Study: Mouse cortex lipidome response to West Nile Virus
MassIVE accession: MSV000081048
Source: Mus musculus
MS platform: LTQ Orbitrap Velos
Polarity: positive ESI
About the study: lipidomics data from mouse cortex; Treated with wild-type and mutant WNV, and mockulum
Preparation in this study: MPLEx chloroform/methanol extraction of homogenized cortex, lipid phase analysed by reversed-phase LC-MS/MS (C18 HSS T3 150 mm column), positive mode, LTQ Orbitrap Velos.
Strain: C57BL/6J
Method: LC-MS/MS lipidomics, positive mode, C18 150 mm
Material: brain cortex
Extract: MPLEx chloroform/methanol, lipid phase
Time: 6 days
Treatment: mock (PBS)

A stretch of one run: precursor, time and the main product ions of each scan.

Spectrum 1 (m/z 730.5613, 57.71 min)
[95.085, 688] [97.101, 496] [109.101, 334] [111.116, 224] [121.101, 466] [135.117, 339] [149.133, 215] [265.253, 251] [266.255, 245] [292.299, 417] [293.303, 666] [294.306, 283] [339.289, 6201] [340.292, 10000] [341.294, 5796] [390.275, 807] [391.279, 1250] [392.281, 917]

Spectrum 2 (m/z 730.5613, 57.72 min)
[339.307, 1293] [340.295, 2035] [341.289, 1179] [365.368, 203] [390.304, 5776] [391.304, 10000] [392.286, 5840] [589.596, 2369] [712.629, 2542]

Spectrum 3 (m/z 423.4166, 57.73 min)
[99.068, 913] [135.161, 2275] [139.175, 834] [163.098, 1168] [180.871, 963] [205.179, 1289] [261.242, 2537] [277.267, 2705] [307.072, 3025] [333.354, 4910] [349.324, 10000] [351.353, 991]

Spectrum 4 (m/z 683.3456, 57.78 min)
[292.307, 4022] [302.690, 7882] [343.090, 10000] [402.271, 8446] [664.597, 6919]

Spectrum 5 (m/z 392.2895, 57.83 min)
[294.315, 10000] [295.319, 1022] [392.292, 5962]

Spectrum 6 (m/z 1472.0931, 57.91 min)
[361.222, 480] [361.979, 215] [392.303, 2551] [579.537, 10000] [611.580, 584] [720.518, 4792] [752.636, 8569] [970.953, 1560] [1068.950, 276]

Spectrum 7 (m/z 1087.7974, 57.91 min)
[91.054, 388] [93.070, 446] [95.086, 406] [106.873, 490] [131.086, 555] [145.100, 468] [197.164, 1164] [266.150, 1475] [278.113, 311] [295.141, 5254] [339.299, 4150] [341.303, 343] [437.273, 534] [579.533, 730] [651.533, 10000] [1016.966, 313] [1043.292, 287] [1076.350, 293]

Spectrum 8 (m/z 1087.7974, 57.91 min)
[266.210, 555] [278.176, 278] [295.098, 2258] [296.221, 266] [437.336, 7139] [438.286, 257] [461.199, 453] [476.438, 228] [632.537, 200] [651.638, 1138] [777.598, 265] [792.458, 748] [916.695, 2957] [945.769, 10000] [1045.638, 208] [1069.838, 698]

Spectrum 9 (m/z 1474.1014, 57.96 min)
[361.312, 688] [362.260, 479] [392.307, 1897] [393.331, 1220] [579.639, 5322] [580.581, 6680] [581.625, 2563] [612.719, 710] [720.643, 2996] [721.555, 6138] [722.705, 2925] [749.472, 569] [752.632, 3838] [753.640, 10000] [754.572, 4995] [971.992, 969] [972.929, 2184] [1333.146, 673]

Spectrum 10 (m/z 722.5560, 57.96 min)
[345.378, 960] [581.754, 10000] [598.808, 5343] [678.892, 1056] [701.825, 2070]

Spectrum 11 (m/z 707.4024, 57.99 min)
[184.066, 412] [237.273, 262] [321.949, 2715] [351.278, 10000] [587.604, 220] [609.550, 242] [688.854, 778] [690.242, 6519]

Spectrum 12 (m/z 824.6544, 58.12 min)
[125.000, 278] [184.073, 10000] [185.076, 1578] [186.077, 461] [252.268, 795] [264.268, 3250] [644.635, 340] [683.579, 221]

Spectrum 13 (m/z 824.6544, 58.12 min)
[264.324, 390] [632.759, 551] [644.636, 10000] [645.720, 348] [646.678, 1121] [662.677, 3679]

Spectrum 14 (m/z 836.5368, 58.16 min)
[183.991, 428] [506.698, 214] [651.588, 7368] [652.622, 256] [653.615, 1705] [777.586, 10000] [790.907, 258] [818.597, 499]

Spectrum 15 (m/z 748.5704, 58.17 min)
[184.075, 10000] [280.347, 1272] [328.230, 1342] [335.085, 1856] [353.308, 2202] [364.268, 5642] [385.359, 4818] [407.030, 1421] [458.970, 1346] [530.556, 2523] [605.806, 1172] [606.856, 1342] [607.679, 3121] [624.522, 3283] [637.909, 1608] [650.704, 4229] [651.482, 1778] [729.478, 1473]

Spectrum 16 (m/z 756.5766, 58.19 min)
[264.314, 913] [469.515, 1474] [472.098, 1637] [487.516, 812] [492.510, 1462] [573.577, 1041] [613.508, 1064] [614.656, 4214] [615.516, 4475] [636.520, 886] [637.832, 1203] [657.672, 4212] [658.661, 3347] [659.740, 1700] [697.771, 10000] [700.254, 1186] [737.693, 3245] [740.712, 1553]

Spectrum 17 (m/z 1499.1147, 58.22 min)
[392.342, 1100] [605.603, 7866] [606.728, 1356] [607.662, 1215] [613.588, 7549] [655.765, 903] [657.736, 1108] [746.548, 4478] [747.421, 1471] [748.800, 1331] [752.621, 1744] [753.693, 2605] [754.560, 10000] [755.188, 737] [796.922, 943] [871.912, 616] [1342.311, 744] [1482.111, 609]

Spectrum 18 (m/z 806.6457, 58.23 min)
[95.085, 454] [109.101, 376] [121.101, 352] [135.116, 220] [184.073, 6719] [250.252, 1555] [252.268, 1641] [262.252, 8047] [264.268, 10000] [266.283, 368] [280.262, 806] [282.278, 1070] [614.585, 375] [626.585, 1935] [628.601, 874] [644.596, 323] [806.640, 455]

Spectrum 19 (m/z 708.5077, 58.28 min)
[440.206, 258] [495.264, 2637] [496.268, 5186] [551.327, 3047] [552.331, 10000] [607.389, 1434] [608.393, 7710] [664.456, 2194]

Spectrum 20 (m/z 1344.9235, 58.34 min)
[471.273, 1837] [531.612, 804] [565.520, 903] [664.741, 955] [694.457, 1658] [696.665, 1060] [710.444, 1570] [721.479, 767] [743.390, 1802] [879.878, 743] [957.797, 3066] [1025.991, 1201] [1031.937, 848] [1109.602, 1376] [1271.085, 1549] [1309.094, 793] [1327.199, 10000] [1327.875, 5020]

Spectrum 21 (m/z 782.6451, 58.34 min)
[124.999, 484] [146.981, 284] [184.073, 10000] [250.254, 235] [262.252, 1395] [263.256, 1394] [264.258, 426]

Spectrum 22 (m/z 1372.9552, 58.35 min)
[517.300, 2383] [620.920, 2891] [630.535, 2054] [722.475, 6401] [727.616, 2327] [728.653, 2397] [738.493, 2634] [745.503, 6724] [746.670, 4553] [750.744, 1853] [787.497, 2776] [1060.849, 2527] [1144.932, 5469] [1185.158, 1885] [1326.137, 1890] [1338.581, 1942] [1354.201, 7627] [1355.164, 10000]

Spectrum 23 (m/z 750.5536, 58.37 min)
[364.256, 314] [390.294, 417] [606.605, 2517] [607.592, 4033] [608.619, 10000] [609.599, 5127] [663.561, 446] [707.578, 534]

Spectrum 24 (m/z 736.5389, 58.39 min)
[184.024, 10000] [185.146, 3714] [186.212, 780] [292.316, 2137] [294.268, 1678] [357.111, 629] [420.354, 840] [558.543, 1145] [559.312, 691] [595.683, 706] [638.717, 565] [662.678, 706] [663.553, 4731] [664.649, 650] [677.046, 818] [718.083, 920] [718.748, 821] [719.688, 683]

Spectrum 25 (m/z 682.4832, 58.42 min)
[225.075, 1853] [261.128, 2842] [297.222, 2366] [305.196, 2675] [339.226, 4156] [341.365, 10000] [349.371, 5991] [369.447, 4957] [397.329, 4732] [415.388, 3399] [511.549, 2947] [525.633, 2241] [562.678, 6534] [565.400, 1753] [607.601, 3074] [620.725, 2253] [625.630, 2257] [682.490, 2446]

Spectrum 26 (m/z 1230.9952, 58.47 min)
[531.457, 1725] [573.355, 462] [595.280, 941] [596.412, 613] [604.401, 10000] [651.636, 501] [825.621, 2220] [870.817, 770] [891.408, 637] [923.740, 390] [1054.658, 1003] [1088.500, 2391] [1170.829, 1403] [1174.584, 2169] [1199.312, 832] [1200.075, 1493] [1213.584, 1064]

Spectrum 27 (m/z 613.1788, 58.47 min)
[149.045, 4106] [221.084, 3792] [222.084, 2825] [223.081, 2209] [239.094, 1870] [285.009, 3484] [286.009, 3926] [287.006, 3984] [288.006, 2089] [299.061, 1605] [300.061, 1951] [301.059, 2207] [355.069, 3794] [356.069, 8291] [357.067, 9370] [358.067, 10000] [403.982, 1809] [418.034, 1387]

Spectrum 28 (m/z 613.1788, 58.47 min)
[211.201, 432] [222.028, 876] [281.081, 825] [283.062, 2235] [283.936, 468] [305.368, 452] [355.167, 4114] [356.177, 6001] [357.080, 9302] [358.065, 7476] [371.098, 754] [373.035, 750] [373.935, 822] [451.502, 635] [580.216, 630] [594.619, 10000] [595.745, 4165]

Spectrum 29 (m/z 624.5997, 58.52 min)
[129.007, 528] [351.128, 385] [368.226, 607] [400.433, 461] [410.325, 486] [436.239, 637] [442.791, 369] [447.523, 425] [493.708, 456] [548.542, 1412] [551.459, 1439] [566.543, 10000] [568.552, 1299] [571.588, 598] [579.615, 977] [592.566, 1368] [606.859, 3411] [607.698, 2356]

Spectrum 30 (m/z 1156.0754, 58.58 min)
[419.378, 773] [440.433, 721] [500.379, 936] [503.454, 1099] [504.439, 2211] [505.225, 1440] [522.537, 852] [529.630, 694] [546.331, 1135] [549.491, 1099] [588.572, 1650] [589.598, 10000] [590.728, 3818] [827.767, 1052] [869.647, 710] [984.838, 963] [1080.087, 771] [1138.056, 4309]

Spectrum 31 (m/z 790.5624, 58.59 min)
[183.970, 9382] [185.007, 4498] [264.263, 392] [385.261, 3448] [406.406, 10000] [463.128, 438] [506.291, 589] [508.274, 726] [605.621, 4233] [610.807, 521] [628.901, 1406] [649.582, 4277] [650.823, 665] [667.608, 1146] [692.730, 717] [728.729, 635] [747.561, 6313] [772.666, 3016]

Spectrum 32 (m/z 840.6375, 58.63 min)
[183.986, 10000] [184.816, 215] [502.353, 694] [524.313, 276] [633.509, 325] [655.567, 1322] [781.583, 236] [822.662, 617] [840.628, 2085]

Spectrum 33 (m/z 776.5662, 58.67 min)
[184.021, 1719] [385.327, 1410] [392.357, 3000] [414.187, 1316] [483.309, 495] [508.143, 212] [614.807, 225] [635.624, 1193] [653.521, 1159] [733.519, 10000] [735.088, 200] [758.665, 641]

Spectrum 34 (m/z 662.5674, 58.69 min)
[435.205, 2194] [476.356, 645] [491.519, 875] [551.251, 2178] [588.354, 543] [602.701, 685] [606.469, 642] [607.457, 10000] [644.623, 338] [647.625, 876]

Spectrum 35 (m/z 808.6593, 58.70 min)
[124.999, 350] [184.073, 10000] [185.076, 1438] [186.077, 924] [264.268, 880]

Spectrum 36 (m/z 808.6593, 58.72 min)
[183.942, 3802] [185.053, 1371] [186.026, 556] [393.386, 378] [627.668, 585] [628.701, 4974] [630.759, 440] [646.636, 1641] [667.602, 1025] [749.586, 1129] [790.716, 10000]

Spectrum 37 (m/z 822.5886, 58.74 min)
[184.056, 703] [555.377, 276] [616.483, 306] [681.641, 10000] [682.476, 232] [763.710, 1231] [779.753, 463] [784.602, 271] [798.643, 214] [804.688, 652]

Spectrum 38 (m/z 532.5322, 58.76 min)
[264.268, 5010] [265.271, 10000] [266.274, 4658] [431.233, 286] [532.535, 5210]

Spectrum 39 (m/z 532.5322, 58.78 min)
[199.032, 490] [264.227, 10000] [266.208, 4982] [293.362, 435] [309.346, 667] [435.114, 936] [473.426, 977] [474.421, 490] [496.437, 855] [517.132, 1355]

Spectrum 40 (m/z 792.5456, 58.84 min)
[262.230, 1609] [263.241, 1593] [264.299, 1700] [265.213, 1338] [266.281, 589] [600.713, 343] [610.620, 1257] [611.632, 2971] [612.634, 10000] [613.667, 404] [614.699, 1248] [628.661, 331] [629.636, 1221] [630.633, 4163] [651.621, 523]

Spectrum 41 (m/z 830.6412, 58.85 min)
[125.000, 67] [184.073, 1274] [203.052, 131] [650.583, 107] [668.594, 208] [669.597, 84] [830.645, 10000]

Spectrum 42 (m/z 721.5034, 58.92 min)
[184.060, 1366] [579.566, 2244] [580.575, 10000] [581.400, 235] [606.637, 354]

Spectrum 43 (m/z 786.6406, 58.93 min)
[184.083, 1930] [254.080, 474] [292.088, 295] [294.238, 10000] [296.359, 2840] [320.368, 947] [446.436, 739] [503.153, 2491] [522.542, 717] [603.622, 422] [626.645, 556] [633.719, 380] [645.558, 599] [664.687, 344] [678.741, 548] [679.591, 303] [726.405, 1010] [727.730, 4593]

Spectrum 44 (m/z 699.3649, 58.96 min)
[209.219, 234] [305.367, 834] [306.376, 538] [307.278, 515] [323.274, 6001] [324.336, 2306] [325.388, 3486] [339.885, 777] [341.019, 403] [342.066, 1238] [680.718, 411] [682.224, 10000] [682.858, 299]

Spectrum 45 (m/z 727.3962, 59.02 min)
[205.117, 881] [383.385, 1026] [388.458, 1135] [416.307, 1233] [452.516, 1901] [527.701, 1934] [546.606, 782] [582.742, 2565] [602.534, 2860] [603.763, 814] [614.458, 1699] [628.587, 6794] [629.805, 10000] [663.755, 3729] [683.549, 4844] [684.215, 5125]

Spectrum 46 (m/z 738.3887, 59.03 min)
[95.085, 475] [97.101, 551] [111.117, 405] [120.966, 1109] [146.981, 1825] [164.008, 1020] [184.073, 10000] [185.076, 3411] [186.077, 2302] [187.081, 590] [264.268, 2194] [266.283, 644] [267.285, 400] [292.298, 674] [294.315, 2830] [295.318, 3838] [296.320, 415] [695.502, 642]

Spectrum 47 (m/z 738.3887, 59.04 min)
[153.971, 513] [312.090, 542] [392.397, 489] [412.406, 1099] [469.368, 334] [481.366, 792] [590.355, 982] [591.692, 10000] [592.799, 4337] [599.246, 413] [613.723, 6902] [618.971, 599] [680.669, 1277] [682.479, 568] [695.032, 865] [706.120, 535] [719.905, 1624] [720.746, 515]

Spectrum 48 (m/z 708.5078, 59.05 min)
[185.082, 1438] [341.237, 5301] [349.167, 7325] [610.506, 2167] [629.517, 10000] [663.998, 4500]

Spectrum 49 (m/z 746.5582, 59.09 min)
[184.067, 6348] [478.429, 454] [605.604, 10000] [725.384, 264]

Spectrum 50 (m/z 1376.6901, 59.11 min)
[669.905, 1188] [725.422, 1252] [736.674, 1257] [741.537, 10000] [742.468, 3618] [789.509, 1577] [1034.746, 1339] [1036.721, 2211] [1080.788, 967] [1128.828, 947] [1228.905, 1035] [1264.662, 1015] [1332.487, 2023] [1346.088, 1763] [1358.090, 1908] [1358.983, 1632] [1360.087, 1577] [1367.817, 1488]

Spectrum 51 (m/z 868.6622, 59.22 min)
[184.015, 10000] [185.001, 2316] [186.023, 701] [208.021, 268] [525.422, 328] [583.414, 477] [584.407, 304] [661.786, 344] [683.659, 696] [685.530, 303] [770.737, 387] [781.667, 286] [805.631, 205] [809.598, 307]

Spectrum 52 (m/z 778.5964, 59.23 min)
[264.326, 247] [387.239, 807] [392.251, 1437] [414.248, 506] [438.460, 215] [452.413, 312] [485.513, 208] [616.594, 309] [637.473, 976] [655.630, 865] [680.333, 421] [734.565, 437] [735.581, 10000] [736.347, 435] [760.663, 1068]

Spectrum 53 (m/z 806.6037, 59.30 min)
[390.297, 252] [497.332, 10000] [498.255, 331] [551.387, 3773] [645.749, 254]

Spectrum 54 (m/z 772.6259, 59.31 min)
[184.070, 6861] [237.259, 595] [308.814, 420] [346.172, 328] [365.096, 548] [445.465, 376] [508.526, 742] [601.327, 323] [631.832, 2457] [648.527, 518] [674.589, 2536] [675.309, 1164] [713.404, 10000] [714.013, 647] [729.593, 1016] [731.268, 649] [752.709, 540] [754.441, 735]

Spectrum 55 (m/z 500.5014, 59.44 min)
[255.285, 1233] [364.207, 2462] [386.209, 691] [392.677, 2864] [403.122, 910] [454.097, 928] [458.462, 2319] [464.450, 10000] [482.485, 1750] [483.368, 6615] [485.218, 1609]

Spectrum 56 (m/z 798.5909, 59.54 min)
[184.092, 6178] [414.347, 5844] [503.544, 1326] [558.463, 1247] [603.620, 2040] [615.805, 1659] [616.657, 2382] [617.627, 2028] [618.685, 5223] [619.873, 2397] [626.460, 1453] [635.659, 2208] [636.660, 3379] [657.624, 4341] [739.563, 10000] [755.565, 8127] [766.269, 2745] [781.508, 2668]

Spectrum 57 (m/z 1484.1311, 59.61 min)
[389.236, 1342] [392.288, 3423] [563.602, 222] [639.613, 960] [704.519, 1946] [762.635, 273] [780.583, 10000] [954.903, 1036] [1030.989, 1350]

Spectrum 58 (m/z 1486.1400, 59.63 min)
[389.265, 1677] [390.244, 1206] [392.264, 4304] [393.247, 2593] [394.389, 553] [639.567, 699] [640.588, 952] [641.629, 550] [704.672, 1113] [705.646, 1696] [706.521, 912] [780.623, 6211] [781.588, 10000] [782.603, 6763] [955.947, 1208] [956.867, 1049] [1032.125, 735] [1032.926, 1184]

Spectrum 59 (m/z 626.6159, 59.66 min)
[170.938, 1390] [296.175, 1149] [311.359, 1150] [339.261, 10000] [340.259, 2698] [341.355, 824] [342.176, 1576] [362.326, 2874] [370.239, 1879] [374.407, 1716] [457.342, 1168] [464.527, 2601] [470.490, 1202] [483.441, 3215] [563.538, 3907] [581.518, 2417] [608.714, 3936] [609.612, 5857]

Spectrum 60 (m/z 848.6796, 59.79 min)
[184.038, 10000] [185.023, 1043] [399.172, 1796] [399.997, 1301] [401.337, 1036] [484.295, 2351] [506.115, 1831] [526.356, 2251] [536.324, 2708] [547.607, 3653] [564.225, 1487] [665.531, 1873] [704.619, 2363] [707.550, 4664] [726.379, 2761] [741.957, 1681] [763.198, 1644] [789.573, 6583]

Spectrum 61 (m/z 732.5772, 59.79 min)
[95.085, 233] [184.073, 10000] [185.077, 272] [266.283, 281] [313.275, 232] [314.274, 219] [339.288, 868] [340.291, 1393] [341.295, 701] [342.307, 244] [364.259, 722] [365.264, 994] [366.268, 601] [367.320, 3989] [368.323, 7295] [369.326, 4951] [714.564, 340]

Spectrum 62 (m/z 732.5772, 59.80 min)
[183.989, 3059] [341.307, 584] [364.333, 9634] [365.230, 10000] [366.286, 6392] [367.284, 2413] [369.308, 1710] [391.421, 710] [392.352, 909] [393.276, 1893] [394.366, 1953] [418.348, 531] [419.292, 396] [420.370, 376] [704.068, 404] [713.763, 3450] [714.583, 5410] [715.192, 506]

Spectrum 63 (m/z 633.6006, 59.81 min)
[151.051, 1177] [183.063, 928] [205.256, 1076] [235.120, 729] [262.261, 687] [265.274, 664] [275.332, 1490] [277.247, 1436] [283.222, 701] [293.260, 7626] [295.365, 864] [371.443, 723] [387.376, 946] [425.693, 923] [536.893, 609] [559.619, 1492] [563.649, 665] [615.675, 10000]

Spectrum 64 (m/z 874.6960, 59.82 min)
[120.918, 490] [126.834, 680] [184.073, 10000] [188.112, 566] [239.902, 620] [285.794, 544] [324.660, 531] [382.711, 519] [382.735, 511] [449.455, 527] [473.753, 562] [791.935, 555] [849.570, 509]

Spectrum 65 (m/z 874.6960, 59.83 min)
[223.882, 2583] [244.290, 3178] [298.207, 3892] [388.446, 3154] [546.287, 3422] [561.484, 4480] [582.330, 3505] [589.335, 5603] [630.741, 3465] [689.852, 5126] [705.542, 4129] [811.798, 2323] [815.498, 5418] [819.508, 2805] [849.130, 2466] [856.588, 10000]

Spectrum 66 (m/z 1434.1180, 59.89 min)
[294.275, 473] [313.272, 937] [339.291, 582] [364.243, 2197] [367.376, 1377] [392.279, 3643] [490.321, 383] [563.646, 1539] [571.727, 243] [589.665, 2097] [704.607, 7344] [712.606, 861] [730.555, 10000] [807.452, 439] [926.842, 1271] [954.932, 1289] [980.905, 2964] [1416.162, 422]

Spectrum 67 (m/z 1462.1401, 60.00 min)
[339.329, 1126] [340.227, 438] [367.393, 430] [392.307, 3765] [393.287, 2377] [394.399, 446] [589.589, 1040] [590.632, 2362] [591.704, 1110] [712.659, 432] [713.812, 562] [730.603, 7388] [731.583, 10000] [732.609, 5854] [954.819, 537] [980.989, 762] [981.880, 1694] [982.909, 2783]

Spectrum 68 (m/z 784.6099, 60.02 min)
[95.085, 482] [119.085, 242] [146.981, 1927] [184.073, 10000] [185.077, 769] [186.077, 326] [264.267, 544] [265.272, 549] [266.275, 204] [358.310, 211] [359.312, 263] [360.314, 211] [579.535, 551] [601.509, 397] [643.591, 1376]

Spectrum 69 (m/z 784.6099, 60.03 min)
[460.114, 1169] [487.450, 985] [518.341, 1098] [602.683, 2500] [603.681, 4573] [604.602, 7402] [605.794, 1460] [620.591, 1473] [621.665, 1301] [622.717, 7900] [642.580, 1333] [643.547, 10000] [661.693, 1152] [664.542, 958] [686.498, 3013] [725.503, 4453] [726.615, 1429] [766.575, 3770]

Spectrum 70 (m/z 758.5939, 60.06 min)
[95.085, 219] [109.101, 273] [149.133, 227] [184.073, 7314] [281.050, 226] [292.299, 425] [293.280, 275] [293.304, 358] [294.313, 568] [339.291, 222] [340.291, 401] [367.320, 5962] [368.323, 10000] [369.326, 6582] [390.276, 1016] [391.278, 1504] [392.280, 955] [740.575, 302]

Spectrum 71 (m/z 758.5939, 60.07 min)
[391.288, 434] [392.319, 955] [428.316, 582] [490.125, 551] [491.442, 475] [639.612, 298] [661.569, 1468] [699.583, 425] [739.757, 329] [740.733, 2954] [758.587, 10000]

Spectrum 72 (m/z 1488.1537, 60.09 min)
[367.359, 3357] [390.273, 7749] [391.238, 3743] [392.322, 4082] [591.789, 3247] [616.828, 3325] [706.602, 4150] [730.743, 7974] [731.705, 9688] [732.695, 4407] [756.723, 8706] [757.645, 10000] [758.773, 9077] [777.334, 3176] [782.619, 3496] [783.758, 4729] [980.007, 4104] [1008.025, 3047]

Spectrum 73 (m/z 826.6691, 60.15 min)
[95.085, 476] [109.101, 341] [120.966, 599] [123.117, 204] [125.000, 239] [164.008, 840] [184.073, 10000] [185.076, 695] [335.329, 334] [487.221, 461] [684.600, 391] [685.506, 492] [685.611, 3083] [783.527, 1144]

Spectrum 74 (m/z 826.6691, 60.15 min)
[184.068, 1771] [185.114, 868] [407.207, 424] [483.930, 491] [505.214, 953] [646.876, 538] [664.978, 410] [665.634, 647] [683.652, 790] [685.721, 4295] [686.608, 477] [703.876, 532] [704.649, 706] [768.738, 503] [783.635, 10000] [784.611, 3068] [808.801, 1068] [809.903, 696]
